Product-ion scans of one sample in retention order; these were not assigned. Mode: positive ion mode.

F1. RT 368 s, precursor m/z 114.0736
Ion m/z | Relative
69.071 | 3
71.030 | 6
72.938 | 23
73.047 | 79
79.055 | 3
90.948 | 9
91.001 | 6
91.058 | 100
96.081 | 3
114.074 | 5

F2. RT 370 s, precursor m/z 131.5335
Ion m/z | Relative
75.027 | 7
79.000 | 9
79.019 | 6
79.879 | 5
88.005 | 100
97.010 | 13
99.004 | 25
104.009 | 7
111.021 | 7
115.964 | 12
116.972 | 5
122.020 | 63

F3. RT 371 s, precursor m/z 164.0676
Ion m/z | Relative
62.974 | 2
62.999 | 2
82.014 | 34
100.025 | 100
107.907 | 3
118.035 | 32
122.019 | 16
123.040 | 8
131.069 | 4
132.081 | 2
133.042 | 2
133.084 | 13
139.829 | 2
140.030 | 3
140.972 | 3
141.051 | 8
159.061 | 3
164.070 | 8

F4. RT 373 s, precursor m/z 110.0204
Ion m/z | Relative
72.938 | 3
77.999 | 87
87.005 | 100

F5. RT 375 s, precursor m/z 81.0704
Ion m/z | Relative
53.039 | 12
53.178 | 4
55.316 | 4
57.381 | 3
61.183 | 3
63.208 | 4
63.548 | 3
63.723 | 4
68.225 | 3
79.055 | 66
81.070 | 100

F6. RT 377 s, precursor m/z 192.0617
Ion m/z | Relative
82.014 | 5
86.993 | 4
100.025 | 9
110.009 | 31
113.964 | 3
123.964 | 7
128.019 | 100
128.951 | 3
136.150 | 3
146.030 | 12
151.035 | 7
151.051 | 3
168.939 | 6
169.035 | 13

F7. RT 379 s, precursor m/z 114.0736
Ion m/z | Relative
71.030 | 4
72.938 | 18
73.047 | 86
90.948 | 4
91.001 | 4
91.058 | 100
114.074 | 5

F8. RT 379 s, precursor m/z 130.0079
Ion m/z | Relative
59.019 | 3
74.097 | 5
78.998 | 37
84.081 | 4
87.016 | 4
97.008 | 100
102.013 | 9
120.024 | 30
125.003 | 4
130.008 | 9

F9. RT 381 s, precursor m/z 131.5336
Ion m/z | Relative
73.047 | 5
75.027 | 5
79.000 | 17
79.019 | 13
85.122 | 5
88.005 | 100
88.024 | 17
91.058 | 6
97.010 | 6
99.004 | 24
100.025 | 8
104.009 | 10
105.039 | 5
115.965 | 7
122.019 | 50
123.153 | 4

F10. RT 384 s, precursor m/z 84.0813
Ion m/z | Relative
53.003 | 55
56.050 | 85
75.889 | 24
84.081 | 100

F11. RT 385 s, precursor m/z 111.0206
Ion m/z | Relative
56.965 | 5
60.045 | 4
79.000 | 16
79.018 | 6
87.005 | 2
88.005 | 100
97.010 | 13

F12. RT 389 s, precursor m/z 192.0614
Ion m/z | Relative
68.983 | 3
82.014 | 4
86.060 | 3
86.993 | 3
100.025 | 8
110.009 | 30
123.965 | 7
128.019 | 100
129.038 | 3
132.048 | 6
133.032 | 4
146.030 | 12
146.060 | 43
151.024 | 4
151.035 | 4
165.957 | 3
166.988 | 5
168.940 | 5
168.983 | 3
169.035 | 12

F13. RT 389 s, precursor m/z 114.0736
Ion m/z | Relative
71.030 | 8
72.938 | 16
73.047 | 87
90.948 | 3
91.001 | 5
91.058 | 100

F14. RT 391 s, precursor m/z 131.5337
Ion m/z | Relative
56.966 | 3
58.894 | 3
69.888 | 4
70.066 | 3
79.000 | 11
79.018 | 11
80.993 | 5
88.005 | 100
91.058 | 5
97.010 | 16
99.004 | 19
104.009 | 4
115.965 | 10
122.020 | 37

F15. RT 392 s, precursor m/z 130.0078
Ion m/z | Relative
57.071 | 4
60.987 | 3
68.953 | 4
69.070 | 6
71.030 | 3
78.998 | 40
90.924 | 3
97.008 | 100
100.025 | 8
102.013 | 7
105.133 | 3
110.916 | 3
120.024 | 34
125.002 | 4
130.008 | 7

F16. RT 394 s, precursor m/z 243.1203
Ion m/z | Relative
64.956 | 4
74.967 | 5
83.086 | 4
99.033 | 4
123.046 | 5
124.836 | 5
130.008 | 16
148.018 | 15
186.091 | 9
201.993 | 8
243.121 | 100

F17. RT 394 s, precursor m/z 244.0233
Ion m/z | Relative
69.071 | 8
82.014 | 10
84.960 | 7
89.940 | 6
100.025 | 15
114.972 | 9
128.951 | 42
130.966 | 31
133.975 | 7
143.997 | 10
146.961 | 16
148.977 | 37
157.173 | 6
161.970 | 9
162.006 | 6
179.981 | 100
197.992 | 66
202.951 | 7
202.997 | 18
203.050 | 9
221.059 | 20
225.996 | 8

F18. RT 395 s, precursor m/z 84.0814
Ion m/z | Relative
56.050 | 50
69.930 | 16
84.081 | 100

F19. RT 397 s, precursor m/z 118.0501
Ion m/z | Relative
58.066 | 59
59.074 | 66
67.055 | 60
71.030 | 80
72.082 | 40
76.934 | 100
82.014 | 46
95.016 | 44
95.049 | 47
100.025 | 97

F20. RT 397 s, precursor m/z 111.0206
Ion m/z | Relative
56.965 | 4
60.045 | 3
79.000 | 16
79.018 | 6
88.005 | 100
97.010 | 14

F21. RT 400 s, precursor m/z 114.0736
Ion m/z | Relative
71.030 | 6
72.938 | 9
73.047 | 82
90.948 | 3
91.001 | 4
91.058 | 100
114.074 | 5

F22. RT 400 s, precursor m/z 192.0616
Ion m/z | Relative
68.983 | 3
82.014 | 6
86.993 | 6
96.996 | 3
100.025 | 9
103.922 | 2
109.903 | 3
110.009 | 32
113.964 | 3
123.965 | 6
128.019 | 100
143.106 | 3
146.030 | 14
148.977 | 2
151.024 | 5
151.035 | 4
166.988 | 4
168.940 | 4
169.035 | 11
169.053 | 3

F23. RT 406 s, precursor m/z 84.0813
Ion m/z | Relative
56.050 | 88
77.931 | 25
84.081 | 100

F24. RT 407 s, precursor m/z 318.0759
Ion m/z | Relative
55.935 | 13
72.938 | 10
87.961 | 19
89.940 | 15
90.948 | 12
130.979 | 8
131.951 | 48
132.958 | 9
142.008 | 10
149.961 | 27
174.969 | 13
184.018 | 100
185.997 | 48
202.029 | 38
203.885 | 8
204.008 | 45
218.025 | 9
222.019 | 98
228.008 | 32
246.018 | 99
264.029 | 8
275.766 | 8

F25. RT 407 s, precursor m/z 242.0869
Ion m/z | Relative
57.073 | 4
57.946 | 5
68.983 | 18
69.014 | 5
86.993 | 63
89.999 | 4
96.874 | 4
105.004 | 100
122.019 | 8
123.014 | 11
141.959 | 10
159.969 | 12
167.847 | 5
177.980 | 12
183.050 | 10
201.061 | 92
219.054 | 6
219.071 | 36
234.045 | 6

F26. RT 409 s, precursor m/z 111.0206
Ion m/z | Relative
56.966 | 4
60.045 | 3
70.013 | 2
79.000 | 17
79.018 | 7
88.005 | 100
97.010 | 15

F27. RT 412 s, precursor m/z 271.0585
Ion m/z | Relative
115.964 | 100
121.008 | 22
133.975 | 14
139.018 | 10
140.012 | 10
145.016 | 19
156.979 | 11
157.975 | 11
168.032 | 32
169.986 | 8
184.002 | 38
187.997 | 27
200.968 | 29
202.012 | 18
206.007 | 10
216.268 | 10
217.065 | 8
218.980 | 10
229.033 | 9
230.032 | 8
235.075 | 11
253.190 | 31

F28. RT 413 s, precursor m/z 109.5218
Ion m/z | Relative
67.055 | 2
72.938 | 2
77.999 | 77
86.007 | 3
87.005 | 100

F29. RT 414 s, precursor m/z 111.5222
Ion m/z | Relative
56.965 | 7
60.045 | 5
70.066 | 3
79.000 | 16
79.018 | 9
79.997 | 9
88.005 | 100
89.003 | 62
97.010 | 11
98.008 | 11

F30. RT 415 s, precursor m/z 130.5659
Ion m/z | Relative
60.058 | 5
62.024 | 25
69.071 | 67
70.074 | 7
71.030 | 100
71.930 | 6
75.027 | 7
78.998 | 12
80.035 | 8
82.014 | 29
85.007 | 5
88.074 | 4
89.940 | 10
93.037 | 7
97.008 | 28
100.025 | 49
107.951 | 12
118.035 | 12
120.024 | 10
123.040 | 14
125.961 | 13
126.972 | 7

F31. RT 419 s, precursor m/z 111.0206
Ion m/z | Relative
56.965 | 5
60.045 | 3
77.999 | 2
79.000 | 14
79.018 | 7
88.005 | 100
97.010 | 15

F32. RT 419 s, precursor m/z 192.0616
Ion m/z | Relative
74.005 | 2
82.014 | 5
86.993 | 2
96.996 | 3
98.060 | 3
100.025 | 9
110.009 | 28
123.964 | 8
128.019 | 100
146.030 | 12
148.977 | 2
151.025 | 3
151.035 | 8
158.997 | 3
168.940 | 4
169.035 | 9
169.052 | 3

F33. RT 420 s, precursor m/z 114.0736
Ion m/z | Relative
62.024 | 3
71.030 | 5
72.938 | 8
73.047 | 100
79.055 | 2
91.001 | 4
91.058 | 95
114.074 | 6

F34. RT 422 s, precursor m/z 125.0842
Ion m/z | Relative
55.055 | 12
58.893 | 10
66.946 | 10
79.055 | 15
81.070 | 26
83.061 | 15
84.064 | 13
102.022 | 14
125.084 | 100

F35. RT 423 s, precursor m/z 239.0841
Ion m/z | Relative
55.935 | 60
57.070 | 34
69.070 | 33
81.070 | 51
86.997 | 33
89.060 | 34
95.086 | 35
113.964 | 40
117.960 | 47
155.987 | 39
156.958 | 32
172.065 | 63
174.900 | 43
192.911 | 57
193.045 | 37
197.920 | 29
197.985 | 84
198.001 | 91
215.920 | 100
216.011 | 94
221.085 | 40
234.065 | 57

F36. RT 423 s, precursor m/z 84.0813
Ion m/z | Relative
56.050 | 62
84.081 | 100

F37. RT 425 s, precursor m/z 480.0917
Ion m/z | Relative
81.967 | 4
103.858 | 4
117.842 | 4
139.904 | 4
142.050 | 5
150.071 | 4
165.959 | 6
169.966 | 9
173.961 | 17
185.149 | 4
187.096 | 7
199.976 | 7
215.971 | 12
216.170 | 9
227.971 | 10
275.993 | 100
300.028 | 6
318.039 | 12

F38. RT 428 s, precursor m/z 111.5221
Ion m/z | Relative
56.965 | 6
60.045 | 3
79.000 | 19
79.018 | 4
79.997 | 8
88.005 | 100
89.003 | 66
97.010 | 11
98.008 | 6

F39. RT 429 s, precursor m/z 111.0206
Ion m/z | Relative
56.965 | 4
60.045 | 4
70.013 | 2
77.999 | 2
79.000 | 17
79.019 | 8
88.005 | 100
97.010 | 12

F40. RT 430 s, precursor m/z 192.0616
Ion m/z | Relative
68.983 | 3
82.014 | 7
86.993 | 3
96.996 | 4
97.065 | 2
100.025 | 6
105.004 | 3
110.009 | 35
123.965 | 6
128.019 | 100
146.030 | 12
148.977 | 3
150.930 | 3
151.024 | 4
151.036 | 7
166.987 | 4
168.940 | 5
169.035 | 13

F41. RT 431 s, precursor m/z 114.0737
Ion m/z | Relative
71.030 | 4
72.938 | 4
73.047 | 100
75.027 | 2
79.055 | 3
91.001 | 4
91.058 | 71
114.074 | 4

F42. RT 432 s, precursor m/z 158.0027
Ion m/z | Relative
63.003 | 3
78.998 | 11
95.086 | 3
97.008 | 20
106.992 | 80
112.076 | 2
115.964 | 4
116.962 | 2
116.967 | 2
125.003 | 100
130.008 | 3
148.018 | 4
158.003 | 4

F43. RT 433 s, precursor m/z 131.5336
Ion m/z | Relative
73.047 | 9
78.999 | 14
79.018 | 14
88.005 | 100
88.976 | 3
91.058 | 8
97.010 | 17
99.004 | 8
100.015 | 4
115.964 | 7
120.029 | 3
122.020 | 20

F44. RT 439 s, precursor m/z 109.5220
Ion m/z | Relative
68.994 | 2
77.002 | 2
77.999 | 82
86.007 | 3
87.005 | 100

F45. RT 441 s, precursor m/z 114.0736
Ion m/z | Relative
71.030 | 5
72.938 | 4
73.047 | 100
91.001 | 3
91.058 | 69
114.074 | 3

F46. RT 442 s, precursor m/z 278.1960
Ion m/z | Relative
55.935 | 7
169.933 | 8
183.912 | 19
185.928 | 3
195.912 | 7
201.923 | 5
203.939 | 3
213.923 | 100
231.933 | 24
236.939 | 17
254.949 | 4

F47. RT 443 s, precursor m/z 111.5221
Ion m/z | Relative
56.965 | 5
60.045 | 3
79.000 | 19
79.018 | 10
79.997 | 18
80.035 | 3
88.005 | 100
89.003 | 73
97.010 | 16
98.008 | 9

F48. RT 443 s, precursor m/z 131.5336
Ion m/z | Relative
73.047 | 4
79.000 | 12
79.019 | 11
88.005 | 100
91.058 | 7
97.010 | 21
99.004 | 13
100.014 | 4
104.009 | 4
115.965 | 14
122.020 | 21

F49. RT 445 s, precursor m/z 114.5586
Ion m/z | Relative
55.055 | 2
62.024 | 7
69.071 | 11
71.030 | 19
72.946 | 2
73.047 | 89
74.047 | 11
74.051 | 6
75.027 | 3
91.001 | 2
91.058 | 100
92.057 | 13
92.061 | 8

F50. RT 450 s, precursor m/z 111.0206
Ion m/z | Relative
56.966 | 4
60.045 | 3
79.000 | 21
79.019 | 6
88.005 | 100
97.010 | 13

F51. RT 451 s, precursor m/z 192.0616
Ion m/z | Relative
68.983 | 3
82.014 | 6
86.993 | 3
96.995 | 3
100.025 | 8
110.009 | 28
118.035 | 3
123.964 | 6
128.019 | 100
132.044 | 11
146.030 | 11
146.060 | 67
146.980 | 2
148.978 | 2
151.035 | 7
151.052 | 4
166.987 | 3
168.940 | 5
168.983 | 3
169.035 | 9
174.055 | 17

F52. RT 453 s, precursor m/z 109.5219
Ion m/z | Relative
72.938 | 2
74.998 | 3
77.002 | 3
77.999 | 76
86.007 | 2
87.005 | 100

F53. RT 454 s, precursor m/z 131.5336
Ion m/z | Relative
54.956 | 2
73.047 | 5
79.000 | 17
79.018 | 12
88.005 | 100
91.058 | 6
93.037 | 3
97.010 | 14
97.091 | 2
99.004 | 11
100.014 | 3
104.009 | 5
105.916 | 2
115.964 | 13
122.019 | 27

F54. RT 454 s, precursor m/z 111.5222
Ion m/z | Relative
56.966 | 7
60.045 | 4
79.000 | 17
79.018 | 7
79.997 | 13
88.005 | 100
89.003 | 79
89.040 | 2
97.010 | 16
98.008 | 7

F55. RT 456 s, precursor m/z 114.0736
Ion m/z | Relative
71.030 | 4
72.938 | 3
73.047 | 100
91.001 | 3
91.058 | 67
114.074 | 4

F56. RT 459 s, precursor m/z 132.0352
Ion m/z | Relative
57.951 | 5
73.047 | 17
79.000 | 16
79.018 | 5
79.997 | 14
86.097 | 5
88.005 | 100
89.003 | 66
89.013 | 9
91.058 | 23
97.010 | 19
98.008 | 7
99.004 | 24
100.014 | 7
104.009 | 6
111.021 | 7
115.965 | 14
117.960 | 5
122.020 | 59

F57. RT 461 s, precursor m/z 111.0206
Ion m/z | Relative
56.965 | 5
60.045 | 4
79.000 | 18
79.018 | 5
88.005 | 100
97.010 | 11

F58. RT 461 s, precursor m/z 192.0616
Ion m/z | Relative
57.988 | 2
82.014 | 6
86.993 | 3
100.025 | 6
109.903 | 3
110.009 | 27
123.964 | 6
128.019 | 100
146.030 | 12
148.977 | 2
151.025 | 4
151.034 | 11
166.988 | 2
168.940 | 5
169.035 | 8

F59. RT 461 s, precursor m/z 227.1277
Ion m/z | Relative
67.055 | 24
71.050 | 37
81.070 | 67
85.065 | 17
91.055 | 17
95.086 | 24
109.065 | 15
119.086 | 15
121.102 | 31
123.081 | 21
127.039 | 15
131.086 | 15
145.101 | 23
149.096 | 38
155.070 | 14
163.112 | 27
167.106 | 33
191.107 | 21
203.938 | 23
208.944 | 33
209.117 | 100
227.127 | 66

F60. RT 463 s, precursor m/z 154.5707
Ion m/z | Relative
72.938 | 36
90.948 | 8
113.964 | 100
131.974 | 27
134.058 | 4

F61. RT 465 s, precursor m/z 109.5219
Ion m/z | Relative
72.938 | 2
74.998 | 2
77.999 | 81
86.007 | 4
87.005 | 100

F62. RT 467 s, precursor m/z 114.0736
Ion m/z | Relative
71.030 | 4
72.938 | 3
73.047 | 100
91.001 | 2
91.058 | 58
114.073 | 3

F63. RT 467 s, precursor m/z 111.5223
Ion m/z | Relative
56.966 | 6
60.045 | 4
70.013 | 3
79.000 | 18
79.018 | 6
79.997 | 14
80.035 | 3
88.005 | 100
89.003 | 70
93.002 | 3
97.010 | 13
98.008 | 8

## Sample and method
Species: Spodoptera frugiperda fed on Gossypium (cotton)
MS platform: Q Exactive
Preparation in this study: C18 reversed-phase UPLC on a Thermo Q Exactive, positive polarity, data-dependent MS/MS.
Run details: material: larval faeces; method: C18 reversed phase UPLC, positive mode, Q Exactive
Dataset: Massive Cotton pos gutcontent faeces
